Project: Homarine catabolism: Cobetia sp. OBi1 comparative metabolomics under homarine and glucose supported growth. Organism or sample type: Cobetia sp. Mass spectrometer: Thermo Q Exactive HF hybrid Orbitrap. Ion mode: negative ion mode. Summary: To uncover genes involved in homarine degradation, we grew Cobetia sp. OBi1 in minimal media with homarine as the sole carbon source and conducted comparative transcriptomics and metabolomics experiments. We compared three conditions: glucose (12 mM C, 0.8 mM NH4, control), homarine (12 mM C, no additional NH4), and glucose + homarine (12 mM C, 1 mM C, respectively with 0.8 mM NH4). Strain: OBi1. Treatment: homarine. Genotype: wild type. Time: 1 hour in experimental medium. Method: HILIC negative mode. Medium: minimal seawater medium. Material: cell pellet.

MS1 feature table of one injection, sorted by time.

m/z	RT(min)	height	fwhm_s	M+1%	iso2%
116.003	9.32	5.9e4	36	-	-
144.056	9.32	3.7e4	14	-	-
177.077	9.32	3.6e4	5	-	-
178.053	9.32	3.1e4	16	-	-
92.024	9.33	1.7e5	11	-	-
93.019	9.33	1.2e5	9	-	-
210.059	9.33	8.2e4	15	-	-
65.013	9.35	1.5e5	5	-	-
95.024	9.35	7.3e4	22	-	-
257.939	9.35	6.6e4	52	-	-
65.997	9.35	6.3e4	7	-	-
170.996	9.35	4.7e4	16	-	-
149.046	9.35	3.2e4	23	-	-
61.027	9.35	3.2e4	37	-	-
131.045	9.38	2.9e4	8	-	-
455.097	9.39	4.0e4	20	-	-
191.988	9.39	3.1e4	17	-	-
112.984	9.41	2.1e5	64	-	-
204.087	9.41	1.5e5	13	-	-
61.001	9.41	9.7e4	10	-	-
227.077	9.41	4.9e4	41	-	-
200.931	9.41	3.2e4	7	-	-
96.019	9.41	3.0e4	8	-	-
136.862	9.42	2.7e5	90	-	-
328.168	9.42	6.7e4	13	-	-
116.003	9.42	4.9e4	13	-	-
189.077	9.42	3.7e4	16	-	-
291.210	9.42	3.2e4	18	-	-
251.945	9.42	3.2e4	31	-	-
254.998	9.42	3.0e4	8	-	-
158.558	9.42	3.0e4	13	-	-
114.935	9.44	1.6e5	15	-	-
252.941	9.44	1.1e5	29	-	-
96.986	9.44	8.1e4	53	-	-
113.071	9.44	8.1e4	10	-	-
219.033	9.44	6.6e4	12	-	-
196.801	9.44	5.5e4	38	-	-
141.097	9.44	3.5e4	9	-	-
132.056	9.46	3.0e5	24	-	-
145.051	9.46	2.8e5	15	-	-
160.074	9.46	2.8e5	13	-	-
120.056	9.46	1.6e5	7	-	-
131.035	9.46	1.5e5	17	-	-
130.040	9.46	1.5e5	8	-	-
157.051	9.46	1.4e5	6	-	-
133.051	9.46	1.3e5	7	-	-
118.040	9.46	1.2e5	6	-	-
121.051	9.46	1.2e5	18	-	-
107.024	9.46	1.1e5	9	-	-
147.067	9.46	1.0e5	6	-	-
66.008	9.46	1.0e5	17	-	-
93.008	9.46	9.0e4	5	-	-
108.019	9.46	6.6e4	7	-	-
116.024	9.46	6.4e4	5	-	-
105.045	9.46	6.2e4	13	-	-
150.066	9.46	6.1e4	19	-	-
198.078	9.46	5.8e4	18	-	-
173.082	9.46	5.0e4	8	-	-
175.062	9.46	5.0e4	12	-	-
84.044	9.46	4.6e4	11	-	-
138.066	9.46	4.1e4	14	-	-
69.008	9.46	3.8e4	20	-	-
116.034	9.46	3.5e4	8	-	-
159.597	9.46	3.0e4	9	-	-
197.807	9.46	3.0e4	23	-	-
215.017	9.47	2.1e5	11	-	-
96.921	9.47	1.6e5	14	-	-
142.063	9.47	1.1e5	13	-	-
139.050	9.47	9.1e4	10	-	-
175.072	9.47	6.6e4	14	-	-
198.054	9.47	6.2e4	12	-	-
159.039	9.47	5.1e4	16	-	-
167.057	9.47	4.5e4	17	-	-
98.947	9.47	4.2e4	54	-	-
173.957	9.47	3.1e4	35	-	-
129.037	9.47	3.1e4	29	-	-
198.954	9.49	1.3e5	67	-	-
108.901	9.49	1.1e5	77	-	-
110.898	9.49	7.1e4	83	-	-
234.931	9.49	4.4e4	22	-	-
197.957	9.49	3.7e4	65	-	-
122.035	9.50	8.8e4	10	-	-
117.066	9.50	4.1e4	12	-	-
186.002	9.50	3.3e4	22	-	-
103.998	9.52	6.7e4	19	-	-
283.068	9.52	4.4e4	15	-	-
251.077	9.53	1.7e5	12	20	-
218.033	9.53	6.5e4	18	-	-
214.080	9.53	5.3e4	17	-	-
249.061	9.55	1.2e5	14	-	-
125.899	9.55	7.2e4	27	-	-
285.038	9.55	5.8e4	13	-	-
247.060	9.55	4.2e4	17	-	-
330.076	9.55	3.3e4	12	-	-
361.091	9.56	6.5e4	13	-	-
268.901	9.56	6.1e4	31	-	-
237.002	9.56	3.6e4	29	-	-
96.951	9.61	9.0e4	14	-	-
138.859	9.61	5.3e4	29	-	-
116.002	9.61	4.8e4	8	-	-
118.000	9.63	4.2e4	66	-	-
128.891	9.64	1.2e5	27	-	-
110.925	9.64	4.5e4	30	-	-
191.989	9.64	3.9e4	15	-	-
61.017	9.64	3.5e4	8	-	-
235.005	9.64	3.3e4	24	-	-
189.077	9.64	3.2e4	5	-	-
127.896	9.64	3.1e4	27	-	-
127.014	9.66	3.1e4	16	-	-
201.087	9.69	2.6e5	18	12	6
290.044	9.69	6.4e4	13	-	-
252.973	9.69	5.5e4	17	-	-
332.478	9.69	5.3e4	5	-	-
384.483	9.69	3.5e4	18	-	-
595.497	9.69	3.2e4	6	-	-
183.004	9.69	3.0e4	11	-	-
207.050	9.69	3.0e4	13	-	-
407.989	9.71	7.6e4	20	-	-
515.992	9.71	7.2e4	13	-	-
96.722	9.71	4.5e4	9	-	-
88.987	9.71	3.5e4	18	-	-
354.986	9.72	1.1e5	23	-	-
488.492	9.72	3.9e4	7	-	-
623.995	9.72	3.5e4	15	-	-
327.486	9.74	7.4e4	15	-	-
437.486	9.74	3.6e4	19	-	-
436.487	9.76	4.4e4	4	-	-
108.919	9.77	2.6e5	21	-	-
225.017	9.77	1.1e5	15	-	-
178.949	9.77	8.8e4	21	-	-
116.003	9.77	4.6e4	19	-	-
462.989	9.79	2.2e5	22	21	68
356.983	9.79	1.4e5	24	-	-
130.888	9.79	1.4e5	28	-	-
355.984	9.79	9.6e4	16	-	-
458.995	9.79	5.5e4	17	-	-
180.946	9.79	5.2e4	19	-	-
183.999	9.79	3.9e4	27	-	-
491.488	9.79	3.7e4	13	-	-
408.987	9.79	3.3e4	15	-	-
97.019	9.79	3.1e4	7	-	-
106.922	9.80	2.5e5	21	-	-
329.483	9.80	1.8e5	14	-	-
303.980	9.80	1.6e5	21	-	-
127.942	9.80	1.5e5	19	-	-
330.481	9.80	1.5e5	14	-	-
460.992	9.80	1.4e5	20	42	-
91.966	9.80	1.4e5	19	-	-
328.484	9.80	1.3e5	15	-	-
199.970	9.80	1.2e5	23	-	-
409.986	9.80	9.0e4	19	-	-
357.981	9.80	7.0e4	13	-	-
517.989	9.80	6.4e4	16	-	-
358.980	9.80	5.7e4	14	-	-
489.490	9.80	4.8e4	21	-	-
302.981	9.80	4.7e4	12	-	-
597.494	9.80	4.4e4	12	61	38
381.487	9.80	4.3e4	13	-	-
383.484	9.80	3.5e4	15	-	-
513.995	9.80	3.3e4	19	-	-
352.989	9.80	3.1e4	24	-	-
231.952	9.80	3.0e4	5	-	-
246.982	9.82	1.4e5	21	-	-
110.916	9.82	9.3e4	17	-	-
299.985	9.82	8.5e4	21	-	-
176.952	9.82	8.5e4	18	-	-
305.977	9.82	7.5e4	19	-	-
411.983	9.82	5.3e4	20	-	-
596.496	9.82	3.7e4	15	-	-
490.490	9.82	3.6e4	19	-	-
250.976	9.84	1.5e5	27	-	-
114.935	9.84	1.4e5	5	-	-
331.480	9.84	8.8e4	15	-	-
146.966	9.84	6.6e4	20	-	-
182.002	9.84	4.4e4	31	-	-
435.489	9.84	3.9e4	14	-	-
410.984	9.84	3.0e4	18	-	-
82.971	9.85	2.2e5	63	-	-
96.921	9.85	1.2e5	10	-	-
466.983	9.85	6.8e4	26	-	-
62.984	9.85	4.7e4	45	-	-
382.486	9.85	4.7e4	9	-	-
288.778	9.85	3.0e4	21	-	-
132.885	9.87	6.6e4	23	-	-
268.901	9.87	5.3e4	6	-	-
349.996	9.87	3.8e4	8	-	-
119.024	9.87	3.5e4	7	-	-
200.931	9.87	3.3e4	10	-	-
113.060	9.88	5.1e4	16	-	-
364.889	9.88	4.6e4	6	-	-
234.921	9.88	3.6e4	5	-	-
96.951	9.90	8.9e4	12	-	-
112.922	9.90	4.0e4	25	-	-
65.013	9.92	2.5e5	6	-	-
131.035	9.92	1.8e5	10	-	-
133.051	9.92	1.3e5	13	-	-
171.077	9.92	1.2e5	12	-	-
90.009	9.92	1.2e5	5	-	-
186.078	9.92	8.6e4	16	-	-
116.024	9.92	6.3e4	7	-	-
